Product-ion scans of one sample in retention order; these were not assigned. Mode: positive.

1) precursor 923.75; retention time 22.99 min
[334.308,3] [463.358,10] [464.361,12] [465.375,26] [466.379,6] [826.762,100] [844.773,93]

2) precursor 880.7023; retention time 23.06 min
[92.041,5] [467.205,3] [782.737,100] [783.740,59] [794.499,3] [800.746,74] [801.750,43]

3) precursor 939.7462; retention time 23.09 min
[81.032,42] [125.021,47] [179.892,7] [225.128,41] [226.950,9] [267.140,9] [353.246,13] [355.264,55] [393.454,7] [411.220,7] [449.349,8] [463.358,100] [464.360,28] [467.204,28] [481.367,58] [482.371,14] [516.514,7] [582.710,8] [728.685,9] [756.149,8] [889.431,8]

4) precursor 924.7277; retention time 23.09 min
[92.042,3] [184.074,3] [464.359,3] [465.374,15] [466.378,6] [467.205,11] [467.383,3] [826.762,100] [827.765,59] [844.773,96] [845.777,52]

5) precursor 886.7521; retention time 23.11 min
[81.071,5] [88.961,3] [95.086,3] [98.978,3] [109.102,3] [184.073,15] [198.976,3] [201.175,3] [223.180,25] [237.197,4] [266.285,12] [283.080,3] [284.295,44] [285.298,7] [294.316,13] [302.039,3] [302.306,12] [312.326,100] [312.362,4] [313.328,23] [330.338,25] [399.181,3] [467.202,6] [770.780,29] [771.777,21] [782.979,3] [788.788,19] [789.783,12] [819.515,5]

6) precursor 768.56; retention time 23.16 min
[81.071,2] [95.086,2] [176.992,3] [195.003,100] [575.503,14] [577.519,3] [578.522,22] [579.525,9] [597.485,6]

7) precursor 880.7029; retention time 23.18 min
[198.975,5] [198.991,2] [467.205,7] [606.459,2] [782.737,100] [783.740,62] [794.492,6] [800.747,91] [801.750,51]

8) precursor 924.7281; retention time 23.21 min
[226.951,3] [306.276,2] [465.374,10] [466.377,4] [467.206,12] [826.763,100] [827.767,57] [844.774,92] [845.777,56]

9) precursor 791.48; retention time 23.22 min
[81.070,4] [83.086,3] [89.060,3] [95.086,5] [97.101,3] [109.101,4] [121.101,3] [133.086,4] [135.117,3] [184.073,5] [198.975,100] [216.985,6] [265.253,10] [327.226,3] [339.289,7] [487.242,4] [509.228,6] [537.257,3] [603.535,91] [791.474,57]

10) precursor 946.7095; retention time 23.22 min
[89.060,5] [92.048,5] [133.086,4] [142.939,49] [198.974,6] [284.330,2] [467.206,5] [793.495,6] [794.503,3] [826.762,100] [827.766,51] [946.714,29]

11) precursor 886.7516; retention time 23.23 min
[89.060,3] [97.102,4] [101.935,3] [107.967,4] [160.035,3] [162.937,3] [176.026,3] [184.073,22] [198.975,6] [223.180,19] [234.952,3] [237.196,15] [266.285,14] [284.295,41] [285.299,5] [294.316,14] [302.305,20] [312.326,100] [313.329,18] [326.735,4] [330.338,29] [331.340,5] [443.205,6] [464.675,4] [467.207,18] [470.512,3] [529.258,5] [752.752,5] [770.779,39] [771.778,19] [788.785,20] [789.786,15] [819.514,18]

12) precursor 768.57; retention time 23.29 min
[95.086,2] [176.992,2] [184.073,2] [195.003,100] [575.504,13] [577.520,3] [578.523,24] [579.526,8] [597.486,7]

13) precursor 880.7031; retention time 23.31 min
[92.048,5] [184.074,6] [198.974,3] [198.991,2] [467.207,7] [782.736,100] [783.738,55] [794.493,2] [800.746,78] [801.751,46]

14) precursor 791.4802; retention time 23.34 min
[81.070,4] [83.086,3] [89.060,3] [95.086,6] [97.102,3] [109.101,4] [111.117,3] [121.101,2] [135.117,3] [149.132,3] [184.074,10] [198.974,75] [216.984,4] [265.253,11] [339.289,7] [487.242,4] [509.224,4] [601.515,3] [602.523,2] [603.535,100] [791.475,42]

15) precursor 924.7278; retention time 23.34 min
[184.074,10] [306.276,4] [334.308,4] [465.373,10] [466.374,2] [467.205,8] [826.762,100] [827.766,60] [844.773,92] [845.776,55]

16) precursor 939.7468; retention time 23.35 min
[81.032,16] [92.041,35] [119.115,12] [125.022,41] [146.961,12] [184.074,69] [189.875,12] [225.129,21] [355.264,64] [463.358,100] [467.206,28] [481.370,50] [523.633,14] [530.876,14] [700.221,13] [823.177,16] [860.745,50]

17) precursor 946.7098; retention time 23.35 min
[73.029,3] [89.060,8] [133.086,4] [142.939,53] [195.003,2] [198.975,3] [201.873,2] [284.332,9] [298.349,3] [391.855,2] [396.357,2] [439.174,2] [467.206,9] [471.242,2] [487.229,5] [629.424,3] [793.487,4] [809.458,3] [826.613,3] [826.764,100] [827.766,59] [946.712,39]

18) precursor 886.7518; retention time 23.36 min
[94.885,3] [95.086,4] [95.992,3] [115.974,3] [118.892,4] [150.171,3] [184.074,37] [198.974,5] [214.797,3] [223.180,4] [237.195,7] [266.283,5] [283.265,3] [284.295,48] [285.299,6] [294.316,18] [302.307,14] [303.307,3] [312.326,100] [312.362,5] [313.330,15] [330.337,30] [331.341,5] [443.204,6] [467.205,18] [483.179,3] [541.461,3] [751.381,3] [752.759,4] [770.776,27] [771.774,17] [788.785,21] [789.788,6] [819.505,6]

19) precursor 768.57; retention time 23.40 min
[81.071,2] [95.086,3] [176.992,2] [184.073,5] [195.003,100] [575.503,13] [577.518,4] [578.522,29] [579.525,10] [597.485,7]

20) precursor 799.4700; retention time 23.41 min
[72.082,3] [89.060,2] [95.086,3] [96.045,5] [101.072,4] [108.045,2] [109.102,3] [126.055,22] [133.086,3] [176.993,2] [184.073,31] [195.003,100] [196.007,8] [209.190,28] [226.218,2] [242.042,3] [252.041,2] [275.021,2] [304.227,31] [305.229,3] [334.238,24] [352.248,3] [370.259,9] [445.224,2] [450.225,35] [451.221,3] [467.205,4] [604.538,7] [627.458,12] [628.467,2] [663.335,3] [677.339,2]

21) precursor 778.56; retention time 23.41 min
[57.071,4] [67.055,4] [69.071,4] [81.071,12] [83.005,3] [83.086,7] [89.061,5] [95.086,7] [97.102,7] [109.102,12] [130.087,19] [135.117,6] [184.074,39] [198.975,18] [233.185,3] [233.226,3] [265.252,7] [312.362,7] [313.275,5] [326.378,12] [339.290,7] [589.522,100] [590.523,39] [605.540,6]

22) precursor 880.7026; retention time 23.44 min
[114.964,3] [120.929,3] [138.013,3] [176.185,3] [176.852,3] [184.074,30] [198.975,3] [234.069,3] [267.091,3] [281.868,3] [309.855,3] [502.988,3] [782.735,100] [783.739,49] [800.747,78] [801.752,48]

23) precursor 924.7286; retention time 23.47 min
[184.074,30] [185.078,3] [280.128,2] [306.278,2] [313.274,3] [334.305,3] [465.374,12] [466.379,6] [467.206,8] [826.762,100] [827.767,51] [844.773,99] [845.776,57] [886.930,2] [893.032,2]

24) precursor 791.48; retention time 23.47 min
[69.071,4] [81.071,4] [83.086,3] [95.086,6] [97.102,4] [109.102,3] [111.117,3] [121.101,3] [123.117,3] [135.117,4] [149.133,3] [184.074,19] [198.975,37] [265.253,11] [339.289,7] [601.520,3] [603.535,100] [791.472,21]

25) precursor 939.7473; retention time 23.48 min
[92.042,32] [125.021,10] [184.074,100] [280.156,8] [463.357,37] [467.201,11] [481.369,16] [589.956,8] [723.653,10] [733.219,9] [860.742,11]

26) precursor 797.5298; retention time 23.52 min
[72.082,22] [92.041,3] [95.086,2] [184.073,22] [195.003,100] [603.533,10] [604.534,4] [625.521,4]

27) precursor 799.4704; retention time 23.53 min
[69.071,3] [72.082,4] [83.086,5] [87.101,3] [96.045,4] [97.102,4] [126.055,26] [152.976,3] [184.074,58] [185.077,4] [195.003,100] [196.007,5] [209.191,34] [223.205,3] [304.227,40] [305.231,3] [322.239,4] [334.239,21] [370.259,7] [370.354,4] [450.225,26] [451.230,7] [627.460,4]

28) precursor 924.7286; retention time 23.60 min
[78.933,4] [154.171,4] [184.074,100] [185.077,6] [192.196,5] [313.278,5] [346.679,4] [443.544,5] [465.372,7] [596.411,5] [826.763,98] [827.763,62] [844.775,97] [845.778,56]

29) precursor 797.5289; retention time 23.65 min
[65.003,2] [72.082,14] [73.029,2] [83.086,2] [89.061,3] [92.049,5] [101.908,2] [184.074,52] [195.003,100] [196.006,4] [603.535,4] [625.519,3]

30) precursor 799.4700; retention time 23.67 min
[92.048,21] [115.901,6] [126.055,26] [184.073,100] [195.004,70] [209.189,21] [304.227,35] [334.238,20] [450.227,23] [468.230,6] [583.916,6]

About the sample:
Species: Nostoc punctiforme
Instrument: Q Exactive
Preparation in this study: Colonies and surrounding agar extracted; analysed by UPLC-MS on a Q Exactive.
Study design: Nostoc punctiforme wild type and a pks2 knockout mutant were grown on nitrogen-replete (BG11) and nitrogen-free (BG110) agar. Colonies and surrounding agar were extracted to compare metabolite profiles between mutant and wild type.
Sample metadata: genotype: wild type; strain: ATCC 29133 (PCC 73102)
Project: Nostoc punctiforme ATCC 29133
MassIVE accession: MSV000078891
